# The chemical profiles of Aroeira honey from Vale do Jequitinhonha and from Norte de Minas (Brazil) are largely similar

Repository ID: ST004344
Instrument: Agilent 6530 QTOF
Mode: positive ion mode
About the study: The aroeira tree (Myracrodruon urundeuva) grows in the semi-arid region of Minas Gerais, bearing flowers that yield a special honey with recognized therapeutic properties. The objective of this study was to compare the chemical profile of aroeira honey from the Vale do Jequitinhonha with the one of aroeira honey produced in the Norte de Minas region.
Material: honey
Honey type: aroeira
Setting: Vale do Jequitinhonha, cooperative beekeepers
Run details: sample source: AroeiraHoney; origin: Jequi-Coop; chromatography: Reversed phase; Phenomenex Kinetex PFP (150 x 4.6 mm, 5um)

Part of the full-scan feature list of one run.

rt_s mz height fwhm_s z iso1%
502 345.145 3.8e3 3 - -
502 425.217 9.5e2 9 - -
502 311.141 9.4e2 4 - -
503 217.106 1.4e3 8 - -
503 267.119 1.3e3 6 - -
503 332.128 9.2e2 3 - -
503 304.130 1.8e3 5 - -
503 194.116 9.3e2 5 - -
504 112.956 1.5e3 53 - -
504 111.046 1.3e3 2 - -
504 309.122 1.3e3 8 - -
504 334.107 1.7e3 21 - -
504 231.119 1.2e3 6 - -
504 429.238 9.3e2 11 - -
505 355.186 1.6e3 3 - -
505 289.092 1.1e3 7 - -
505 283.175 2.5e3 5 - -
505 273.187 1.3e3 10 - -
505 199.087 1.2e3 5 - -
505 109.066 1.1e3 11 - -
505 357.100 1.1e3 5 - -
505 509.174 9.8e2 5 - -
506 321.127 2.3e3 3 - -
506 347.127 1.2e3 4 - -
506 279.132 1.0e3 4 - -
506 400.149 1.0e3 3 - -
506 225.111 1.4e3 9 - -
506 135.043 1.4e3 9 - -
506 318.116 1.1e3 3 - -
506 113.000 9.6e2 7 - -
507 499.140 2.0e3 3 - -
507 120.953 1.5e3 13 - -
507 105.033 1.4e3 9 - -
507 166.959 1.3e3 9 - -
507 122.056 1.2e3 19 - -
507 190.123 3.3e3 4 - -
507 233.137 1.3e3 15 - -
507 162.113 1.1e3 6 - -
507 153.138 1.1e3 16 - -
508 123.099 1.8e3 20 - -
508 136.112 1.1e3 34 - -
508 223.094 9.8e2 7 - -
508 304.118 9.6e2 5 - -
508 371.230 9.4e2 6 - -
508 144.104 9.3e2 5 - -
508 137.060 1.5e3 9 - -
509 507.268 1.2e3 4 - -
509 150.114 1.1e3 5 - -
509 325.271 1.0e3 34 - -
509 372.168 9.6e2 13 - -
509 152.060 9.4e2 6 - -
509 301.202 9.2e2 5 - -
509 152.981 1.3e3 19 - -
509 302.107 1.1e3 5 - -
509 126.967 1.1e3 12 - -
510 279.157 1.5e3 6 - -
510 116.071 1.1e3 7 - -
510 389.237 1.1e3 5 - -
511 325.119 2.2e3 4 - -
511 324.146 1.4e3 6 - -
511 311.138 1.1e3 30 - -
511 211.086 1.0e3 5 - -
511 310.128 1.0e3 11 - -
511 109.078 1.0e3 4 - -
511 287.109 1.3e3 5 - -
511 151.110 1.0e3 7 - -
511 345.043 1.0e3 11 - -
511 193.932 9.3e2 8 - -
512 245.100 1.5e3 10 - -
512 150.112 1.3e3 18 - -
512 234.148 1.2e3 9 - -
512 297.032 1.0e3 6 - -
512 201.120 1.0e3 6 - -
512 394.301 9.9e2 13 - -
512 169.077 1.6e3 4 - -
512 333.145 1.2e3 9 - -
513 332.131 1.0e3 4 - -
514 479.167 1.2e3 2 - -
515 551.231 2.2e3 4 1 21
515 261.130 2.0e3 31 - -
515 399.129 9.5e2 12 - -
515 145.122 9.4e2 8 - -
515 227.080 3.3e3 4 - -
515 190.122 3.3e3 4 - -
515 289.119 2.8e3 4 - -
515 365.108 1.5e3 7 - -
515 152.903 1.5e3 18 - -
516 189.124 2.2e3 3 - -
516 447.133 1.7e3 3 - -
516 103.055 1.4e3 10 - -
516 425.144 1.0e3 3 - -
516 341.021 1.6e3 4 - -
516 116.059 1.4e3 5 - -
516 349.100 1.3e3 23 - -
516 236.148 9.8e2 4 - -
516 157.078 9.4e2 5 - -
517 465.187 2.2e3 5 - -
517 140.955 1.2e3 11 - -
517 399.127 1.2e3 8 - -
517 353.122 2.7e3 5 - -
517 375.156 1.5e3 7 - -
517 121.085 1.4e3 15 - -
517 405.155 9.8e2 11 - -
518 297.031 1.4e3 7 - -
518 193.929 1.2e3 8 - -
518 126.968 1.2e3 8 - -
518 347.123 2.3e3 26 - -
518 123.117 1.2e3 11 - -
518 216.978 9.5e2 5 - -
519 299.102 1.3e3 4 - -
519 392.291 9.9e2 3 - -
519 280.146 1.4e3 4 - -
519 176.070 1.3e3 3 - -
519 167.036 1.1e3 6 - -
520 287.106 1.5e3 10 - -
520 265.023 1.3e3 3 - -
520 122.054 1.2e3 20 - -
520 431.181 1.2e3 8 - -
520 234.147 1.2e3 6 - -
520 419.316 1.0e3 6 - -
520 405.166 1.7e3 5 - -
520 149.057 1.6e3 14 - -
520 293.150 1.4e3 2 - -
520 257.130 1.1e3 5 - -
521 315.156 1.5e3 6 - -
521 273.184 1.2e3 19 - -
521 254.094 1.1e3 4 - -
521 152.904 1.6e3 8 - -
521 279.159 1.5e3 9 - -
521 334.110 1.5e3 9 - -
521 153.138 1.1e3 21 - -
522 132.103 1.1e3 19 - -
522 170.997 9.7e2 15 - -
522 194.120 9.6e2 10 - -
522 123.099 1.9e3 8 - -
522 245.097 1.1e3 6 - -
522 256.109 9.8e2 3 - -
523 128.951 2.0e3 17 - -
524 211.087 2.6e3 4 - -
524 158.060 1.8e3 5 - -
524 265.024 1.5e3 8 - -
524 271.109 1.7e3 5 - -
524 217.105 1.1e3 4 - -
525 319.131 1.5e3 11 - -
525 155.154 3.4e3 13 - -
525 345.043 1.5e3 17 - -
526 131.930 3.9e3 132 - -
526 499.144 2.5e3 4 - -
526 445.794 1.8e3 11 - -
526 216.980 1.1e3 9 - -
526 441.303 9.7e2 5 - -
526 279.162 1.4e3 5 - -
526 263.136 1.4e3 7 - -
526 140.955 1.0e3 6 - -
526 463.170 1.0e3 17 - -
526 325.274 9.9e2 4 - -
527 266.129 2.6e3 5 1 27
527 347.088 1.4e3 4 - -
527 127.075 1.3e3 18 - -
527 376.099 1.0e3 14 - -
527 233.136 1.0e3 16 - -
527 355.071 9.7e2 7 - -
527 556.964 1.1e3 5 - -
528 356.152 3.9e3 4 1 30
528 554.969 1.7e3 4 - -
528 279.159 1.5e3 5 - -
528 552.970 1.3e3 4 - -
528 186.147 1.2e3 4 - -
528 123.079 1.0e3 4 - -
528 273.120 1.6e3 5 - -
528 305.069 1.4e3 3 - -
529 169.122 2.1e3 4 - -
529 151.112 1.7e3 7 - -
529 243.093 2.4e3 5 1 27
529 283.061 2.2e3 4 - -
529 334.107 2.1e3 14 - -
529 123.115 2.0e3 5 - -
529 211.146 1.2e3 10 - -
529 141.002 1.1e3 22 - -
529 376.198 9.6e2 6 - -
529 154.975 9.3e2 13 - -
530 209.115 3.2e3 6 - -
530 353.303 1.5e3 8 - -
530 347.084 1.3e3 19 - -
530 279.068 1.3e3 4 - -
531 441.298 1.3e3 6 - -
531 271.083 1.0e3 4 - -
531 379.282 1.0e3 8 - -
532 236.985 2.8e3 5 - -
532 264.980 2.4e3 5 - -
532 238.979 2.4e3 7 - -
532 205.035 2.2e3 4 - -
532 225.034 1.7e3 5 - -
532 156.034 1.6e3 4 - -
532 313.175 1.4e3 8 - -
532 360.105 1.3e3 4 - -
532 147.984 1.2e3 7 - -
532 429.170 1.1e3 6 - -
532 449.075 1.1e3 3 - -
532 501.046 1.0e3 3 - -
